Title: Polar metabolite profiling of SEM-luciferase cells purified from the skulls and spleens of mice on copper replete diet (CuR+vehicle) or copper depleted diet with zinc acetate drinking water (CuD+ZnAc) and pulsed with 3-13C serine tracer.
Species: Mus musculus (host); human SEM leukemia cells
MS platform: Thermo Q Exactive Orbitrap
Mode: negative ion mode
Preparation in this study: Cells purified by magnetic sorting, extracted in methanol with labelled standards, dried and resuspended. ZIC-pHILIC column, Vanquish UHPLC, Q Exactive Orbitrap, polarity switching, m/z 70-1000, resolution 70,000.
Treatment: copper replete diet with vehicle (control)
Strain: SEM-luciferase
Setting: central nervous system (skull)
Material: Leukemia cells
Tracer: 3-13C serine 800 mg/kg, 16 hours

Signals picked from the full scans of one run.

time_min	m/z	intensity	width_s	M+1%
13.67	96.970	3.3e6	41	-
13.67	80.965	1.8e6	34	-
13.67	227.021	4.2e5	17	-
13.67	154.051	2.0e5	14	-
13.67	233.031	1.8e5	28	-
13.69	479.070	3.0e5	31	-
13.69	197.010	2.9e5	22	-
13.69	291.073	1.5e5	12	-
13.69	707.082	1.5e5	16	-
13.71	364.028	3.4e5	24	-
13.71	205.036	2.1e5	80	-
13.71	273.062	1.7e5	17	-
13.73	171.988	1.5e5	47	-
13.75	153.113	2.7e5	17	-
13.75	390.983	1.5e5	89	-
13.75	461.993	1.4e5	9	-
13.77	127.004	2.1e6	50	-
13.77	112.988	8.0e5	6	-
13.79	174.018	2.9e5	52	-
13.81	273.026	4.4e5	28	-
13.81	175.019	2.2e5	90	-
13.81	185.091	2.0e5	17	-
13.85	210.973	3.1e5	90	-
13.85	143.035	1.7e5	59	-
13.85	168.031	1.4e5	44	-
13.87	101.025	3.2e6	9	-
13.87	317.016	1.7e5	23	-
13.89	313.187	1.5e5	20	-
13.91	259.010	2.6e5	17	-
13.91	170.996	2.0e5	33	-
13.91	203.057	2.0e5	104	-
13.92	114.936	1.5e5	51	-
13.96	129.020	3.9e6	12	-
13.98	112.988	8.9e5	17	-
13.98	563.951	1.5e5	24	-
14.00	134.048	1.9e6	30	-
14.00	348.031	7.8e5	17	-
14.00	197.978	3.1e5	29	-
14.02	125.900	2.8e5	16	-
14.06	111.009	2.6e6	19	-
14.06	333.048	4.9e5	26	-
14.06	349.043	2.0e5	12	-
14.06	349.032	1.6e5	20	-
14.08	145.015	1.7e6	19	-
14.08	88.988	1.7e6	71	-
14.08	197.978	3.8e5	59	-
14.08	285.026	3.6e5	19	-
14.08	197.997	3.1e5	62	-
14.08	125.901	2.8e5	10	-
14.10	153.991	1.8e5	19	-
14.12	101.025	3.5e6	7	-
14.12	80.965	1.6e6	10	-
14.12	155.000	1.3e6	21	-
14.12	254.016	6.1e5	86	-
14.14	331.032	4.0e5	89	-
14.14	126.056	2.9e5	105	-
14.14	175.033	2.4e5	97	-
14.14	541.070	1.5e5	23	-
14.22	101.025	3.2e6	14	-
14.22	431.048	1.6e5	24	-
14.26	129.020	3.7e6	16	-
14.26	369.200	2.5e5	20	-
14.26	174.102	2.0e5	22	-
14.27	442.934	4.3e5	24	-
14.27	125.901	3.0e5	5	-
14.27	178.060	2.6e5	28	-
14.27	228.994	1.7e5	79	-
14.31	131.083	2.5e6	23	6
14.31	156.078	2.8e5	22	-
14.33	505.979	5.4e5	13	17
14.33	252.487	4.3e5	12	-
14.33	236.006	1.7e5	83	-
14.33	91.030	1.4e5	117	-
14.35	183.113	1.7e6	23	-
14.35	195.087	8.4e5	23	-
14.35	293.055	1.4e5	34	-
14.39	101.025	3.4e6	9	-
14.39	111.009	2.1e6	12	-
14.39	145.015	1.5e6	84	-
14.39	112.988	7.7e5	27	-
14.39	226.997	4.0e5	89	-
14.41	129.020	3.7e6	9	-
14.41	135.030	3.5e6	10	-
14.41	96.970	2.8e6	40	-
14.41	80.965	1.5e6	5	-
14.41	138.094	3.4e5	21	-
14.45	116.929	1.5e6	14	-
14.45	396.971	2.6e5	15	-
14.45	125.900	2.0e5	25	-
14.45	235.080	1.9e5	28	-
14.47	254.982	8.4e5	19	-
14.47	259.047	2.6e5	19	-
14.47	196.977	1.9e5	27	-
14.51	116.929	1.6e6	19	-
14.55	101.025	3.3e6	20	-
14.55	155.000	1.1e6	21	-
14.55	112.938	6.6e5	14	-
14.55	134.895	5.3e5	76	-
14.57	136.892	2.1e5	67	-
14.58	325.912	7.9e5	14	12
